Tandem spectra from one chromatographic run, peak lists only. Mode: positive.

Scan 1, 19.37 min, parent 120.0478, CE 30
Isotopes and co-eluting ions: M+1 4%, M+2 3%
78.0012 (0.02)
78.9853 (0.01)
96.0117 (0.30)
96.9957 (0.04)
100.0219 (0.01)
102.0375 (0.04)
120.0479 (1.00)

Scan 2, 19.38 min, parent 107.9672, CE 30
80.0502 (0.72)
81.0453 (1.00)
93.0585 (0.29)

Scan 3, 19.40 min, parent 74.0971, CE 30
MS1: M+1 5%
56.0502 (0.21)
57.0342 (0.10)
57.0455 (0.02)
70.0658 (0.01)
74.0971 (1.00)

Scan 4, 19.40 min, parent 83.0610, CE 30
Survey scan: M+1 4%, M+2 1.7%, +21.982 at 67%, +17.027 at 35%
55.0550 (0.01)
56.0502 (0.05)
83.0610 (1.00)

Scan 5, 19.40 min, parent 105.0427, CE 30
55.0069 (0.35)
59.0693 (0.36)
60.0814 (0.44)
61.0849 (1.00)
105.0454 (0.47)

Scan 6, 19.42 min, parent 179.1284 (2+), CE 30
67.0550 (0.16)
70.0659 (0.06)
84.0814 (1.00)
85.0654 (0.17)
85.0846 (0.05)
92.0789 (0.07)
95.0497 (0.05)
96.9957 (0.06)
120.0115 (0.07)
120.0478 (0.28)
120.0811 (0.09)
138.0581 (0.12)
142.0865 (0.06)
147.6125 (0.50)
148.1145 (0.06)
152.0707 (0.25)
161.0742 (0.23)
169.0974 (0.09)
170.1231 (0.07)
179.1286 (0.65)
183.1494 (0.07)
210.1600 (0.05)
228.1708 (0.68)
229.1547 (0.64)
230.1582 (0.05)
254.1858 (0.05)
281.1498 (0.07)
340.2227 (0.28)

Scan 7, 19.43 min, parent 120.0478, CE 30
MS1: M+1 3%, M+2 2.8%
78.0011 (0.02)
78.9852 (0.01)
96.0117 (0.30)
96.9956 (0.04)
100.0218 (0.02)
102.0374 (0.04)
120.0479 (1.00)

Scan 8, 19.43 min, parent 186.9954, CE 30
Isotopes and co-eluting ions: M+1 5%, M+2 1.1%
104.9928 (1.00)

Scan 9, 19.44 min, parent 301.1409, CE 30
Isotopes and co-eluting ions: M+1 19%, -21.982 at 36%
136.0254 (0.08)
136.9403 (0.61)
190.8253 (0.09)
229.1027 (0.07)
301.1410 (1.00)

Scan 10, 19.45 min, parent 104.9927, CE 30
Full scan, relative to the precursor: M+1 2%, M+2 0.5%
61.0849 (1.00)
85.9190 (0.54)
92.8729 (0.56)

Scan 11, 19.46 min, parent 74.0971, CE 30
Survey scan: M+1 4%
56.0503 (0.19)
57.0343 (0.10)
57.0455 (0.02)
70.0658 (0.01)
74.0972 (1.00)

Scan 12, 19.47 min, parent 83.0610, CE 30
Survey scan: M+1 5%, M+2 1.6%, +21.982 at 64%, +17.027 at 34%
55.0550 (0.01)
56.0502 (0.05)
83.0611 (1.00)

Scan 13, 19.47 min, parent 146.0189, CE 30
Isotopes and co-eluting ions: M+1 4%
56.0503 (0.31)
57.0342 (0.51)
70.0030 (0.30)
86.0606 (1.00)
87.0446 (0.97)
100.0761 (0.33)
104.0714 (0.34)
128.0708 (0.44)

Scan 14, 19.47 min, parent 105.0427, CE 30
60.0815 (0.76)
61.0848 (1.00)
62.9648 (0.72)

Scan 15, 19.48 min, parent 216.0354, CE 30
120.0478 (0.04)
174.9726 (0.08)
180.0144 (0.09)
198.0250 (1.00)

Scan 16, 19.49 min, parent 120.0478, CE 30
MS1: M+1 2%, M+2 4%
78.0012 (0.02)
78.9852 (0.01)
96.0117 (0.31)
96.9957 (0.04)
100.0217 (0.02)
102.0374 (0.04)
120.0479 (1.00)

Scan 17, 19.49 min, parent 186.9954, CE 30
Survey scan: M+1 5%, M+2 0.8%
104.9928 (1.00)

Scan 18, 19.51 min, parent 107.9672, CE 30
80.0501 (0.94)
81.0453 (1.00)
82.9032 (0.35)

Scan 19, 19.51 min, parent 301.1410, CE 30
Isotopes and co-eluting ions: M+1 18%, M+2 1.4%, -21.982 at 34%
136.9402 (0.68)
168.8363 (0.07)
179.9960 (0.07)
199.9101 (0.07)
283.2826 (0.08)
301.1408 (1.00)

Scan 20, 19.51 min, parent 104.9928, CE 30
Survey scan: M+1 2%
56.4466 (0.79)
56.5118 (0.86)
57.1784 (0.82)
57.2711 (0.85)
58.3901 (0.90)
63.3742 (0.90)
96.7112 (1.00)

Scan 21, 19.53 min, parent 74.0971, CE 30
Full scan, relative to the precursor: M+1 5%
56.0502 (0.20)
57.0343 (0.11)
57.0455 (0.02)
70.0659 (0.01)
74.0971 (1.00)

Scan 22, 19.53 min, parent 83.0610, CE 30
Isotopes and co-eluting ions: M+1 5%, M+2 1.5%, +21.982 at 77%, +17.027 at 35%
55.0550 (0.01)
56.0502 (0.05)
83.0610 (1.00)

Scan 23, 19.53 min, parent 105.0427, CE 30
59.0691 (0.61)
59.9050 (0.32)
60.0815 (0.37)
61.0848 (1.00)
97.8808 (0.35)
103.0547 (0.46)

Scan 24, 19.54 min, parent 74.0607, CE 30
56.0502 (1.00)
57.0342 (0.53)
57.0455 (0.13)
70.0659 (0.03)
74.0607 (0.83)

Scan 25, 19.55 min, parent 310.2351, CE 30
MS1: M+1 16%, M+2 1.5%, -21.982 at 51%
69.9529 (0.03)
104.9925 (0.04)
107.9673 (0.05)
139.9148 (0.25)
226.0144 (0.10)
251.1140 (0.14)
274.0354 (0.04)
307.3614 (0.03)
310.2351 (1.00)

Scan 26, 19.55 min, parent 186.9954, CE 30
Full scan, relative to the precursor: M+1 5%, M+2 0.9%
104.9928 (1.00)

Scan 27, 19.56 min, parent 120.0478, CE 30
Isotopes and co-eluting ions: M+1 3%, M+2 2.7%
78.0012 (0.02)
78.9851 (0.01)
96.0117 (0.32)
96.9957 (0.04)
100.0218 (0.02)
102.0374 (0.04)
120.0479 (1.00)

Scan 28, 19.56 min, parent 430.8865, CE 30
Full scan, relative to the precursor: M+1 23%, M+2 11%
63.9235 (0.15)
85.8815 (0.18)
140.1268 (0.17)
200.2176 (0.19)
201.9721 (0.18)
213.9162 (0.17)
252.1974 (0.16)
253.2057 (0.20)
263.8469 (0.16)
387.2129 (0.22)
412.8749 (0.38)
412.9207 (0.21)
430.8867 (1.00)

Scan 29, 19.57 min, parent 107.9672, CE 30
53.0393 (0.33)
54.0235 (0.24)
80.0502 (0.65)
81.0453 (1.00)

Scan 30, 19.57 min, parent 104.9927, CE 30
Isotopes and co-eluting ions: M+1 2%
60.0814 (1.00)
85.8848 (0.80)
88.9541 (0.94)

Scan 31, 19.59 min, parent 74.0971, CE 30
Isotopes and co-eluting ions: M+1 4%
56.0502 (0.19)
57.0342 (0.10)
57.0454 (0.03)
70.0657 (0.01)
74.0971 (1.00)

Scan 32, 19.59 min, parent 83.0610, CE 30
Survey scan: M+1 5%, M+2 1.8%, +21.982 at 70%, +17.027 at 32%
55.0549 (0.01)
56.0502 (0.05)
83.0610 (1.00)

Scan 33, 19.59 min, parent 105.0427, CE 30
61.0848 (1.00)
79.0548 (0.84)

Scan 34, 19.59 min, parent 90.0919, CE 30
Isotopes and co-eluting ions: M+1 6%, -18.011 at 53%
70.0659 (0.10)
72.0815 (1.00)
90.0920 (0.44)

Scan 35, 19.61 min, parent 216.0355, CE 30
120.0478 (0.03)
174.9726 (0.08)
180.0144 (0.07)
198.0250 (1.00)

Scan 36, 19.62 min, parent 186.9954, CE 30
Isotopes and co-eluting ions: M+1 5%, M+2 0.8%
104.9928 (1.00)

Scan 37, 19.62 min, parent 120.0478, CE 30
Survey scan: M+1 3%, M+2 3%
78.0011 (0.02)
78.9852 (0.01)
96.0117 (0.30)
96.9957 (0.05)
100.0218 (0.02)
102.0375 (0.04)
120.0479 (1.00)

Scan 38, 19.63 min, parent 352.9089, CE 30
60.9342 (0.22)
63.0647 (0.24)
85.8800 (0.24)
104.9927 (0.51)
105.0560 (0.21)
145.9729 (0.24)
185.9599 (0.46)
220.1318 (0.25)
266.8921 (0.22)
271.2459 (0.54)
352.9087 (1.00)

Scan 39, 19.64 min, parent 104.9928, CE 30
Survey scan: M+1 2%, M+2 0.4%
59.0693 (0.93)
61.0848 (1.00)
86.0982 (0.90)
91.0675 (0.74)

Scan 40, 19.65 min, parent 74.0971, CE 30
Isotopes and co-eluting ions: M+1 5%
56.0502 (0.21)
57.0343 (0.11)
57.0455 (0.03)
70.0659 (0.01)
74.0972 (1.00)

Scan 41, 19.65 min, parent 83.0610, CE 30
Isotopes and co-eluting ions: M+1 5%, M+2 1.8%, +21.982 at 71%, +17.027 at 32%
55.0549 (0.01)
56.0502 (0.05)
83.0610 (1.00)

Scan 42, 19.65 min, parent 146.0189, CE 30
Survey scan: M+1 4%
56.0502 (0.43)
57.0342 (0.92)
81.0340 (0.35)
86.0604 (1.00)
87.0445 (0.94)
104.0711 (0.44)
128.0708 (0.43)
134.1681 (0.35)

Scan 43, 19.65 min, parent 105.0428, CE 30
51.9832 (0.34)
53.9945 (0.43)
59.0692 (0.45)
60.0815 (0.44)
61.0849 (1.00)
103.0547 (0.56)

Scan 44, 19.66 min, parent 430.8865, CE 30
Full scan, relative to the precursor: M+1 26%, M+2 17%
99.1090 (0.16)
156.9489 (0.17)
372.8404 (0.16)
383.0462 (0.18)
430.8856 (1.00)

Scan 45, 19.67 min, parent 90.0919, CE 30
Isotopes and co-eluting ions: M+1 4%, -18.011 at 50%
55.0550 (0.02)
70.0658 (0.09)
72.0814 (1.00)
90.0919 (0.48)

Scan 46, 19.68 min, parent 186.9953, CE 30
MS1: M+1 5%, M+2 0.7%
104.9928 (1.00)

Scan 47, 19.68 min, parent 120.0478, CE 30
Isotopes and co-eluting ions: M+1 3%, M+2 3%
78.0012 (0.02)
78.9853 (0.01)
96.0117 (0.30)
96.9957 (0.04)
100.0218 (0.02)
102.0375 (0.05)
120.0479 (1.00)

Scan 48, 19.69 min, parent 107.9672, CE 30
53.0394 (0.25)
80.0501 (0.31)
81.0453 (1.00)
107.9675 (0.30)

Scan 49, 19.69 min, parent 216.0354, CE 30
120.0479 (0.04)
174.9727 (0.09)
180.0145 (0.08)
198.0251 (1.00)

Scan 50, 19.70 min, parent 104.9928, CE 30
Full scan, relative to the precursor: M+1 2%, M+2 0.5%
61.0569 (0.94)
61.0849 (0.88)
68.8934 (0.84)
79.0549 (1.00)

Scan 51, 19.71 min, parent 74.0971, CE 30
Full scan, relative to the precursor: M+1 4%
56.0502 (0.20)
57.0342 (0.09)
57.0455 (0.02)
70.0657 (0.01)
74.0971 (1.00)

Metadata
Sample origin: Mus musculus
Instrument: Thermo Q Exactive HF-X Orbitrap
Extract: acetonitrile/methanol/water 4/4/2
Genotype: wild type
Material: Liver
Treatment: fed (control)
Method: HILIC positive mode
Data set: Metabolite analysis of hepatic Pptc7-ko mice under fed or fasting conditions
